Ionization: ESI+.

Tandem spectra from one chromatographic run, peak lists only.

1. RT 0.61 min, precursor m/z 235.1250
m/z	110.0760	93.0482	83.0648	70.0674	81.0489	82.0584	95.0641	154.0800	121.0790	111.0734	125.0755	121.0426	162.0976
INTENSITY	100	28	18	11	11	11	8	8	6	5	4	3	3

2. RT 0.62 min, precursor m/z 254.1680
m/z	195.1192	125.0757	167.1231	98.0641	70.0686	122.1014	196.1211	154.0770	97.0803	168.1284	126.0806	153.0752	194.1345	80.0486
INTENSITY	100	82	65	63	16	15	14	12	9	6	5	4	4	4

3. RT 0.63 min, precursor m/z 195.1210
m/z	91.0584	98.0631	71.9551	80.0508	81.0390	70.0664	143.0526	72.9410	63.0251	67.0536	83.0682	123.0788	135.0641	106.0565	180.0984	166.0805	79.0612	118.0724	122.0655	127.0537	128.0635	163.0658
INTENSITY	100	24	17	10	9	8	7	6	5	5	4	4	4	4	4	4	4	4	4	4	4	4

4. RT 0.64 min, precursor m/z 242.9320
m/z	91.0591	84.0842	188.0521	113.1150	113.0392	115.0548	118.0668	100.1160	100.0786	155.0762	87.0613	92.0656	70.0684	141.0707	184.1212	169.0801	124.0786	181.1135	98.0526	160.0718	110.0649	196.1235
INTENSITY	100	15	12	12	11	10	10	9	9	8	8	8	7	7	6	6	6	5	5	5	5	5

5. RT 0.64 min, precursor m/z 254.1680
m/z	195.1201	125.0760	167.1232	98.0641	122.1005	70.0693	97.0785	196.1205	153.0683	126.0773	99.0682	154.0781	138.0944	194.1352	99.0574	168.1282	80.0520
INTENSITY	100	66	64	58	13	12	8	6	5	5	4	4	4	4	3	3	3

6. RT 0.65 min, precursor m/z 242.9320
m/z	91.0572	94.0707	130.1645	228.2425	84.0769	183.0896	70.0694	98.0518	148.0770	113.1087	113.0788	165.1132	128.0681	152.1472	210.2392	225.1613	77.0427	124.0457	137.0782	83.0619	84.0521	85.0458
INTENSITY	100	12	11	10	10	9	9	8	8	7	6	5	5	5	5	5	5	5	5	5	5	5

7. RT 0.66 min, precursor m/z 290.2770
m/z	88.0797	242.2557	243.2594	118.0897	89.0818	74.0616
INTENSITY	100	78	12	10	5	4

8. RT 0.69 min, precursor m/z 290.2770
m/z	88.0795	242.2553	243.2592	118.0907	89.0836
INTENSITY	100	90	14	12	4

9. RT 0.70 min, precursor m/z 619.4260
m/z	619.4292	492.3642	493.3632
INTENSITY	100	3	1

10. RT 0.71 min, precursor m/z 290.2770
m/z	88.0795	242.2561	243.2572	118.0899
INTENSITY	100	68	13	12

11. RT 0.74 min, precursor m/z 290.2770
m/z	88.0795	242.2529	243.2585	118.0903	244.2606	89.0760
INTENSITY	100	71	12	10	3	3

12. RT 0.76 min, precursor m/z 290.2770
m/z	88.0797	242.2562	118.0917	243.2560	89.0796	156.0898	74.0654
INTENSITY	100	82	12	11	4	4	3

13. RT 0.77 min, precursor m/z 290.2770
m/z	88.0794	242.2568	118.0910	243.2567	89.0835	228.2376	272.2620	100.9684
INTENSITY	100	69	19	14	5	4	3	3

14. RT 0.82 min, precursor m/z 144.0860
m/z	77.0426	115.0595	144.0825	91.0586	103.0569	128.0562	117.0596	89.0437	102.0520	117.0720	90.0498	105.0279	142.0716	127.0528	103.9612	78.0441	101.0432	116.0675	62.9333	127.0629	131.0876	104.0630
INTENSITY	100	71	56	43	38	36	30	28	24	24	21	14	14	14	13	11	11	10	9	9	8	6

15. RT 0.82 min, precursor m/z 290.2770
m/z	88.0796	242.2551	118.0902	243.2580	74.0639
INTENSITY	100	77	16	11	4

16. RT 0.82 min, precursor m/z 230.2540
m/z	115.0532	128.0682	128.0534	130.9624	117.0708	195.1044	130.0735	69.0722	212.2501	118.0724	216.0180	112.0780	164.9143	119.0881	139.0238	226.1107	77.0447	88.0800	83.0875	139.0890	120.0878	125.0673
INTENSITY	100	84	59	54	52	48	47	43	41	35	35	34	33	32	32	32	31	31	30	29	27	27

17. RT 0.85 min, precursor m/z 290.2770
m/z	88.0795	242.2558	243.2588	118.0922	74.0636
INTENSITY	100	96	15	14	4

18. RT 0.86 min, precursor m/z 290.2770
m/z	88.0802	242.2564	118.0909	243.2591	89.0831	74.0624
INTENSITY	100	87	17	12	8	5

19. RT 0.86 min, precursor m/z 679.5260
m/z	679.5283	210.1571	209.1713	100.1163	182.1593	336.2353	661.5181	452.3670	326.2890	453.3590	436.3441	226.2011	111.0473	211.1577	435.3431	128.0761	120.0868	139.0910	552.4864	562.4029	343.3145	228.1747
INTENSITY	100	90	68	27	25	23	22	20	13	12	10	10	9	8	8	7	6	6	6	6	5	5

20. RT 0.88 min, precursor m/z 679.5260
m/z	679.5267	210.1566	209.1709	100.1163	182.1593	336.2357	661.5145	326.2855	226.1984	453.3590	452.3713	211.1599	435.3438	228.1668	309.2627	139.0925	436.3408	101.1172	662.5172	128.0763	227.1833	552.4704
INTENSITY	100	80	69	37	28	20	18	18	12	11	11	10	10	8	7	7	6	6	6	5	5	5

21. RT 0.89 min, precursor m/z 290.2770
m/z	88.0800	242.2531	118.0920	243.2614	198.9367	100.0817	100.1166	290.2800	272.2664	139.1326	97.0698	208.9855	165.9440	120.0901	126.9902	273.2645
INTENSITY	100	92	17	16	13	12	9	8	7	5	4	4	4	3	3	3

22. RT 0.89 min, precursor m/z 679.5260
m/z	679.5281	210.1561	209.1713	100.1157	182.1593	336.2379	326.2896	661.5227	435.3447	226.1968	452.3713	211.1589	453.3619	343.3189	436.3296	228.1669	552.4650	337.2220	309.2632	662.5150	183.1626	227.1887
INTENSITY	100	76	56	29	26	21	19	15	13	12	11	8	7	6	6	6	5	5	5	4	4	4

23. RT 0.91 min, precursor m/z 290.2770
m/z	88.0798	242.2552	118.0923	84.0808	243.2512	98.1034	74.0301	159.9783	74.0619	136.0448	180.9266	150.1020	96.0829	130.0343	91.0571	95.0513	130.0713	150.9180	154.1344	100.0781	132.1131	151.9201
INTENSITY	100	61	34	19	18	13	12	12	11	9	9	8	8	8	7	7	7	7	7	7	7	7

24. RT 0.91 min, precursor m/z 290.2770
m/z	88.0812	242.2534	190.1505	118.0860	141.0715	74.0655	243.2550	132.0920	148.0560	136.1212	144.0863	84.0815	126.0629	82.0662	123.0914	100.1159	89.0846	158.1050	86.0630	92.0295	100.9725	131.0398
INTENSITY	100	30	17	16	15	14	12	11	11	11	10	10	10	9	8	7	6	6	6	6	6	6

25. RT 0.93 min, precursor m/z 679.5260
m/z	679.5262	210.1553	209.1710	100.1157	182.1593	336.2368	326.2886	435.3427	661.5172	452.3694	211.1578	226.1979	228.1665	436.3353	662.5204	337.2289	453.3656	309.2615	227.1836	343.3118	552.4590	128.0770
INTENSITY	100	96	72	32	27	20	18	16	15	13	12	11	9	9	8	8	7	7	6	5	5	5

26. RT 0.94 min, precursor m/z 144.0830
m/z	77.0424	115.0575	103.0556	128.0542	117.0620	144.0818	116.0605	127.0596	89.0439	91.0574	78.0466	118.0668	102.0529	62.9356	102.0394	103.9607	129.0562	91.0460	101.0432	85.0690	126.0559	92.0629
INTENSITY	100	88	70	47	46	39	35	28	24	24	22	21	21	18	16	16	16	15	14	13	10	9

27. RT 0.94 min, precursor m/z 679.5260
m/z	679.5236	210.1559	209.1706	182.1601	336.2365	326.2886	661.5139	452.3689	435.3424	226.1968	453.3589	436.3306	337.2306	228.1646	211.1586	552.4610	309.2592	227.1814	343.3170	662.5201	120.0855	128.0738
INTENSITY	100	84	64	21	18	18	16	13	12	9	9	8	8	7	7	7	6	5	5	5	4	3

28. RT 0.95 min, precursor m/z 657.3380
m/z	556.2877	595.3391	657.3437	459.2331	596.3392	557.2927	639.3223	460.2396	274.1593	316.1703	510.2867	640.3382	362.1762	558.2850	613.3036	99.0548	445.2531	597.3465	484.2908	235.1118	613.3384	515.7648
INTENSITY	100	56	47	28	20	18	13	13	10	7	7	6	5	5	4	4	4	4	3	3	3	3

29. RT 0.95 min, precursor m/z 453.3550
m/z	100.1164	182.1582	210.1559	209.1707	111.0468	128.0737	453.3589	83.0905	139.0931	211.1613	226.1967	343.3160	227.1786	213.1860	101.1191	100.0786	199.1847	127.0922	192.1441	140.0746	435.3434	141.1185
INTENSITY	100	95	64	53	16	15	13	12	12	12	11	10	9	9	9	8	7	7	7	7	7	7

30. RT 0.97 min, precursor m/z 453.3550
m/z	100.1162	182.1603	210.1596	209.1706	226.2006	211.1583	343.3140	326.2892	111.0473	100.0793	453.3525	337.2397	83.0874	139.0903	112.0810	128.0752	213.1824	227.1781	227.2026	84.0836	228.1737	101.1186
INTENSITY	100	69	64	49	12	12	11	8	8	8	7	7	7	6	6	6	5	5	5	4	4	4

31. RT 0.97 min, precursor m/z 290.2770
m/z	88.0796	242.2543	118.0922	243.2581	259.1848	198.9360	272.2639	91.0587	244.2705	151.9202	200.9437	154.1261
INTENSITY	100	87	16	8	7	5	5	4	4	3	3	3

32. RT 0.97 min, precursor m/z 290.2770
m/z	88.0796	242.2558	118.0896	243.2588	89.0822
INTENSITY	100	88	16	12	4

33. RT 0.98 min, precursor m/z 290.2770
m/z	88.0796	242.2555	118.0900	243.2576	89.0826	74.0628	290.2811
INTENSITY	100	79	13	12	4	3	3

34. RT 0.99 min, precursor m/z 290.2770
m/z	88.0795	242.2552	243.2581	118.0907	89.0823
INTENSITY	100	79	12	12	4

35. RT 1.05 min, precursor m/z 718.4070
m/z	136.0805	115.0906	226.1248	102.0591	70.0688	84.0483	249.1671	247.1143	86.1010	231.1060	226.2255	198.1291	137.0805	141.1066	91.0584	620.3232	344.1695	246.1317	633.3978	203.1041	169.0976	264.1336
INTENSITY	100	86	52	41	36	29	15	15	15	13	11	11	11	9	9	8	8	8	7	7	7	7

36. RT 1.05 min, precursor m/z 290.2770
m/z	88.0798	242.2554	118.0906	243.2583	89.0818
INTENSITY	100	64	13	9	3

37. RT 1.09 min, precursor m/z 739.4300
m/z	115.0911	136.0808	226.1254	102.0590	84.0485	70.0690	247.1155	249.1662	198.1305	86.1001	231.1046	389.1927	620.3232	169.1389	240.2385	129.1069	203.1085	124.1173	91.0580	246.1302	264.1436	84.0840
INTENSITY	100	93	85	46	36	34	21	20	15	15	13	12	11	11	10	8	8	7	7	7	7	7

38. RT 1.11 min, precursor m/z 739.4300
m/z	115.0909	136.0804	226.1254	102.0592	84.0482	70.0687	247.1152	249.1648	231.1041	198.1316	389.1920	86.1003	203.1071	620.3199	240.2400	169.1393	91.0583	181.1037	246.1316	235.1508	264.1414	227.1282
INTENSITY	100	87	82	36	33	31	18	17	13	12	11	10	10	10	9	9	8	7	7	7	7	7

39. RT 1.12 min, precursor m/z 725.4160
m/z	136.0807	115.0906	226.1256	84.0478	70.0690	102.0597	249.1690	247.1173	240.2420	203.1047	231.1045	141.1069	198.1291	86.0985	389.1939	119.0530	91.0574	137.0844	620.3248	265.1238	208.1152	278.1591
INTENSITY	100	88	54	41	35	33	19	16	13	13	12	12	11	10	9	8	8	8	7	7	7	7

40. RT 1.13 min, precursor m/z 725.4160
m/z	136.0807	115.0911	226.1243	84.0477	70.0690	102.0586	249.1676	86.1012	231.1059	247.1123	137.0843	203.1100	240.2370	389.1868	119.0526	202.0929	326.1552	201.0888	523.2684	91.0575	198.1294	243.1207
INTENSITY	100	93	69	40	37	35	20	19	12	12	11	11	11	11	9	9	9	9	9	8	8	8

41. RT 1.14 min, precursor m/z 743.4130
m/z	115.0907	102.0591	84.0483	136.0808	226.1244	70.0692	129.1055	454.2164	84.0857	567.3037	553.2814	249.1683	311.1252	186.1325	247.1098	254.2542	86.1001	291.1524	198.1287	91.0594	568.3064	455.2135
INTENSITY	100	86	65	56	27	27	24	24	13	12	11	11	10	10	10	10	9	8	8	8	7	7

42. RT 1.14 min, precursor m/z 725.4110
m/z	136.0806	115.0904	226.1254	102.0581	70.0689	84.0473	247.1153	86.1000	91.0602	240.2366	202.0940	249.1693	227.1282	246.1249	137.0835	119.0547	235.1524	231.1007	389.1890	141.1068	620.3253	292.1299
INTENSITY	100	63	45	28	24	21	19	16	14	13	12	11	10	10	9	8	8	8	8	8	7	7

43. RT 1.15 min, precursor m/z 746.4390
m/z	136.0800	226.1259	115.0910	84.0486	129.1064	102.0592	84.0843	70.0683	198.1287	249.1660	247.1154	86.1004	389.1946	254.2550	620.3205	231.1050	169.1366	246.1302	101.0754	523.2645	412.2334	202.0929
INTENSITY	100	92	75	49	46	42	35	27	24	22	20	17	15	13	13	13	10	10	10	10	9	9

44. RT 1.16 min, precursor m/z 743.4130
m/z	115.0907	136.0806	102.0587	84.0483	226.1262	129.1081	70.0678	84.0840	249.1632	86.1000	247.1124	454.2164	523.2697	553.2853	620.3170	311.1267	246.1240	277.1636	254.2556	208.1163	137.0830	202.0914
INTENSITY	100	78	59	59	43	38	31	22	16	15	14	14	11	11	10	10	9	9	8	8	7	7

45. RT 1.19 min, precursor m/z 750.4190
m/z	115.0912	102.0591	84.0483	136.0808	70.0686	226.1260	268.2741	567.3112	468.2336	581.3177	116.0913	730.3733	496.2649	744.3983	86.0994	750.4264	91.0562	520.3549	254.2558	208.1104	543.2626	536.2659
INTENSITY	100	93	71	66	32	27	18	16	16	14	11	10	9	9	9	8	8	7	7	7	7	7

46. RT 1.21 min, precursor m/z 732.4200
m/z	136.0805	115.0903	226.1248	84.0483	70.0682	102.0586	86.0996	247.1170	249.1676	91.0600	254.2513	376.1552	344.1701	198.1295	137.0814	246.1332	264.1412	389.1954	278.1590	231.1022	202.0931	227.1296
INTENSITY	100	95	79	43	35	35	34	24	20	17	15	14	13	12	12	12	10	10	10	9	9	8

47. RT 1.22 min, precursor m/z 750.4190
m/z	115.0905	102.0589	84.0479	136.0805	70.0694	567.3000	454.2188	226.1253	268.2711	91.0590	86.0999	730.3656	291.1496	208.1183	370.3005	581.3123	750.4111	568.3144	319.1439	254.2610	536.2645	84.0874
INTENSITY	100	82	56	49	30	29	22	20	15	9	9	9	7	7	7	6	5	5	5	5	5	4

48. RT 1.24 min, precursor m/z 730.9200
m/z	136.0802	115.0911	226.1267	70.0687	84.0471	102.0580	247.1121	202.0898	523.2728	268.2717	620.3200	86.0991	344.1628	141.1068	249.1665	260.1500	98.0655	302.1420	119.0541	169.1088	137.0788	389.1914
INTENSITY	100	95	57	54	44	35	14	13	13	13	12	12	11	11	11	10	10	9	9	7	7	7

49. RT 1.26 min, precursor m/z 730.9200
m/z	136.0802	115.0898	84.0472	70.0686	226.1290	102.0590	86.1001	249.1662	231.1020	129.0695	124.1159	247.1136	274.1235	344.1701	326.1578	141.1102	203.1037	278.1542	137.0845	372.1720	169.1059	190.7865
INTENSITY	100	95	54	43	43	30	28	27	15	14	13	12	12	12	11	11	10	10	10	9	8	8

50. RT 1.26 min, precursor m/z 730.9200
m/z	136.0802	115.0921	226.1233	84.0491	102.0577	141.1064	86.0995	247.1172	70.0697	249.1651	169.1363	185.1511	523.2636	203.1132	243.1192	326.1583	268.2698	536.2963	91.0572	231.1023	198.1237	241.0874
INTENSITY	100	59	48	33	24	18	17	16	16	15	15	13	11	10	9	9	9	9	8	8	7	7

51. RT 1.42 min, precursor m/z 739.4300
m/z	136.0804	115.0903	226.1258	102.0595	84.0478	70.0694	249.1685	247.1164	86.1003	198.1294	231.1077	203.1092	268.2741	246.1381	389.1892	119.0535	91.0598	620.3116	169.1388	141.1063	101.0745	372.1787
INTENSITY	100	96	65	43	37	30	22	20	16	15	12	11	11	10	10	10	10	8	8	8	8	7

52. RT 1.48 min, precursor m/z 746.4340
m/z	136.0807	115.0910	226.1263	84.0467	268.2697	70.0692	249.1659	86.1009	231.1056	102.0589	198.1329	523.2630	620.3181	247.1171	116.0771	376.1581	137.0848	412.2313	141.1049	209.0921	326.1555	119.0539
INTENSITY	100	87	54	36	33	31	26	22	21	20	20	14	14	13	12	12	11	11	10	10	10	9

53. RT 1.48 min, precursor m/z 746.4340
m/z	136.0805	115.0910	226.1246	84.0483	268.2686	70.0684	102.0596	249.1683	116.0748	198.1289	86.0999	247.1151	264.1414	203.1092	620.3262	389.1907	243.1214	231.1113	412.2421	208.1140	269.2750	298.1620
INTENSITY	100	71	59	38	36	34	29	25	25	20	20	17	14	13	13	12	11	10	10	9	9	8

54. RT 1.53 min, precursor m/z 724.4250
m/z	115.0908	136.0800	226.1252	70.0682	102.0585	84.0484	249.1679	86.1005	141.1072	247.1143	91.0588	389.1927	231.1064	203.1106	260.1458	137.0817	119.0540	645.4357	620.3207	278.1558	523.2697	169.1058
INTENSITY	100	85	55	34	34	29	21	19	12	12	11	9	9	9	8	8	8	7	7	7	6	6

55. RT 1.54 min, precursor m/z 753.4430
m/z	115.0908	226.1258	136.0808	70.0682	102.0591	84.0485	249.1670	268.2692	247.1156	620.3182	198.1298	86.1003	231.1041	389.1907	246.1343	169.1400	675.4418	91.0585	202.0901	181.1027	203.1103	260.1484
INTENSITY	100	85	83	44	38	35	28	20	19	17	16	16	15	14	10	9	8	8	8	7	7	7

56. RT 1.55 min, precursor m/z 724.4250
m/z	115.0907	136.0804	226.1266	70.0692	84.0481	102.0585	86.0995	249.1667	645.4335	198.1311	247.1154	231.1059	246.1284	141.1070	91.0601	137.0833	119.0540	203.1095	620.3131	260.1473	101.0730	227.1341
INTENSITY	100	98	50	34	31	26	18	16	13	12	11	10	10	10	9	9	8	8	7	7	7	7

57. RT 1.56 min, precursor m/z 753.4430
m/z	115.0906	136.0803	226.1255	102.0586	84.0487	70.0687	249.1667	247.1169	268.2711	86.1002	231.1046	198.1308	389.1895	227.1250	620.3203	675.4486	169.1390	203.1094	246.1323	523.2681	202.0945	91.0575
INTENSITY	100	95	89	36	36	35	30	20	20	17	17	16	13	12	11	10	10	10	9	9	9	8

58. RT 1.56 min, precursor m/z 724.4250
m/z	115.0912	136.0803	226.1257	102.0597	84.0482	70.0688	86.1003	249.1654	203.1063	101.0741	247.1117	389.1934	91.0576	119.0543	231.1050	302.1423	141.1073	412.2321	198.1303	368.2904	523.2703	243.1217
INTENSITY	100	85	43	30	29	25	20	15	12	12	11	10	10	10	9	9	9	8	8	8	8	7

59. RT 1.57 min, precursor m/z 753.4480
m/z	115.0911	226.1250	136.0799	102.0590	84.0482	70.0683	249.1667	247.1161	268.2715	198.1280	231.1058	389.1930	620.3213	86.1002	203.1073	169.1380	246.1304	227.1277	412.2245	523.2691	91.0588	398.3014
INTENSITY	100	81	80	42	38	36	22	20	18	17	16	15	14	12	11	10	10	10	9	8	8	8

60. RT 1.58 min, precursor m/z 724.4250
m/z	115.0904	136.0801	226.1259	102.0588	70.0691	84.0485	249.1667	86.1009	231.1060	91.0601	198.1267	247.1171	181.1030	645.4219	203.1071	141.1087	137.0806	244.1365	264.1434	101.0756	620.3448	246.1316
INTENSITY	100	93	58	42	41	32	25	21	18	16	14	13	11	11	10	9	9	9	9	8	8	8

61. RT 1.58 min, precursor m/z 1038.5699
m/z	198.2278	136.0809	199.2310	278.1193	341.2918	354.2860	355.2851	1002.5311	456.3250	410.3157	299.2789	507.3455	279.1216	342.2939	411.3173	984.5109	300.2785	1001.5430	393.2951	250.1272	137.0840	985.4990
INTENSITY	100	41	35	25	17	16	16	14	14	14	13	13	13	13	12	10	10	10	10	10	10	10

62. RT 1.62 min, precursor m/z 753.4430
m/z	115.0902	136.0803	226.1245	84.0481	102.0589	70.0688	249.1672	268.2721	247.1140	86.1005	198.1289	231.1039	227.1205	389.1934	203.1077	169.1391	246.1297	116.0741	620.3211	274.1254	265.1374	278.1596
INTENSITY	100	99	83	51	37	36	24	22	20	19	16	16	14	14	12	11	10	10	10	9	9	9

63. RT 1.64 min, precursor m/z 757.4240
m/z	115.0900	102.0591	84.0479	136.0797	567.3044	70.0685	282.2853	730.3753	454.2185	226.1251	291.1497	86.1003	548.3737	568.3075	208.1156	529.2582	249.1680	116.0940	502.2245	265.2612	137.0781	731.3802
INTENSITY	100	72	65	54	33	27	22	18	17	14	14	9	9	9	8	7	6	5	5	5	5	4
